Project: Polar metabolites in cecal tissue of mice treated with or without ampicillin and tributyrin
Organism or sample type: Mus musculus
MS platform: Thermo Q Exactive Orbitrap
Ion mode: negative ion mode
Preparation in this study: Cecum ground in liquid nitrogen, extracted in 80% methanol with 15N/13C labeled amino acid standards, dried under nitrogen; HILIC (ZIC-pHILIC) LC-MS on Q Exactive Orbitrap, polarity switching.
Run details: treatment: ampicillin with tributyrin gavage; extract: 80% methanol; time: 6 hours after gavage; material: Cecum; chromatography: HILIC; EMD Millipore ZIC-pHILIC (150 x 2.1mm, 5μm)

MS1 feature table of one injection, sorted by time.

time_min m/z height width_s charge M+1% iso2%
2.72 114.936 1.2e5 20 - - -
2.72 136.017 6.4e4 9 - - -
2.72 199.134 5.3e4 16 - - -
2.72 66.010 4.5e4 13 - - -
2.72 773.582 2.4e5 16 - - -
2.72 733.548 1.6e5 11 - - -
2.72 801.612 9.6e4 16 - - -
2.72 487.327 9.1e4 11 - - -
2.72 614.455 7.3e4 13 - - -
2.72 701.561 6.0e4 13 - - -
2.72 696.470 5.5e4 7 - - -
2.72 639.410 5.0e4 16 - - -
2.72 756.590 4.6e4 9 - - -
2.72 556.305 4.2e4 7 - - -
2.75 274.124 1.7e5 11 - - -
2.75 143.071 1.2e5 14 - - -
2.75 144.992 8.8e4 9 - - -
2.75 206.028 4.5e4 9 - - -
2.75 220.101 3.9e4 7 - - -
2.75 137.941 3.7e4 22 - - -
2.75 494.258 3.7e5 16 1 29 -
2.75 775.598 3.6e5 18 1 39 -
2.75 746.555 3.4e5 18 - - -
2.75 761.547 2.8e5 14 1 35 -
2.75 439.188 2.1e5 11 1 23 -
2.75 687.544 1.7e5 13 - - -
2.75 642.487 1.4e5 11 - - -
2.75 873.671 9.8e4 16 - - -
2.75 492.243 9.7e4 11 - - -
2.75 844.607 7.7e4 16 1 50 -
2.75 829.642 5.8e4 13 - - -
2.75 469.365 5.2e4 11 - - -
2.75 475.307 5.0e4 9 - - -
2.75 658.487 4.8e4 9 - - -
2.75 755.578 4.8e4 13 - - -
2.75 481.353 4.5e4 14 - - -
2.75 814.523 3.8e4 9 - - -
2.78 187.098 2.8e5 11 - - -
2.78 253.108 1.9e5 7 - - -
2.78 169.087 1.8e5 11 - - -
2.78 107.045 1.8e5 25 - - -
2.78 144.046 1.1e5 9 - - -
2.78 118.030 7.3e4 9 - - -
2.78 200.093 7.0e4 9 - - -
2.78 225.008 6.4e4 11 - - -
2.78 146.025 5.1e4 12 - - -
2.78 338.197 5.0e4 29 - - -
2.78 552.273 3.8e5 9 - - -
2.78 719.535 2.6e5 14 - - -
2.78 735.530 1.1e5 11 - - -
2.78 648.425 8.5e4 16 - - -
2.78 781.567 6.8e4 7 - - -
2.78 606.409 5.5e4 9 - - -
2.78 445.296 4.3e4 7 - - -
2.81 241.039 3.6e5 7 - - -
2.81 202.091 1.7e5 9 - - -
2.81 220.061 8.5e4 9 - - -
2.81 380.129 7.7e4 7 - - -
2.81 208.073 3.8e4 7 - - -
2.81 577.375 3.0e5 12 - - -
2.81 624.425 2.8e5 11 - - -
2.81 510.289 2.2e5 7 - - -
2.81 526.258 2.0e5 11 - - -
2.81 504.273 2.0e5 7 - - -
2.81 546.393 1.5e5 7 - - -
2.84 258.117 3.7e5 9 1 22 -
2.84 168.030 3.0e5 9 - - -
2.84 173.118 2.0e5 9 - - -
2.84 164.021 1.8e5 7 - - -
2.84 185.118 1.3e5 12 - - -
2.84 329.190 1.2e5 7 - - -
2.84 177.092 1.2e5 7 - - -
2.84 383.244 9.4e4 9 - - -
2.84 262.124 9.1e4 9 - - -
2.84 433.332 8.8e4 9 - - -
2.84 274.112 6.8e4 7 - - -
2.84 351.218 5.8e4 11 - - -
2.84 153.092 5.1e4 7 - - -
2.84 97.066 4.5e4 9 - - -
2.84 287.223 4.4e4 9 - - -
2.84 256.101 4.0e4 9 - - -
2.84 437.267 3.7e4 9 - - -
2.84 590.347 3.5e5 9 - - -
2.84 506.325 3.5e5 7 1 40 -
2.84 531.300 2.9e5 9 - - -
2.84 479.337 2.8e5 7 - - -
2.84 607.349 2.6e5 7 1 49 -
2.84 582.378 2.6e5 7 - - -
2.84 593.368 2.5e5 7 - - -
2.84 444.333 1.9e5 9 - - -
2.84 594.376 1.9e5 9 - - -
2.84 586.314 1.6e5 7 - - -
2.84 518.361 1.4e5 7 - - -
2.84 469.266 1.2e5 7 - - -
2.86 311.223 3.5e5 7 1 20 -
2.86 172.098 3.4e5 7 - - -
2.86 269.045 3.1e5 7 1 16 -
2.86 157.087 3.0e5 7 - - -
2.86 68.996 3.0e5 7 - - -
2.86 131.071 3.0e5 7 - - -
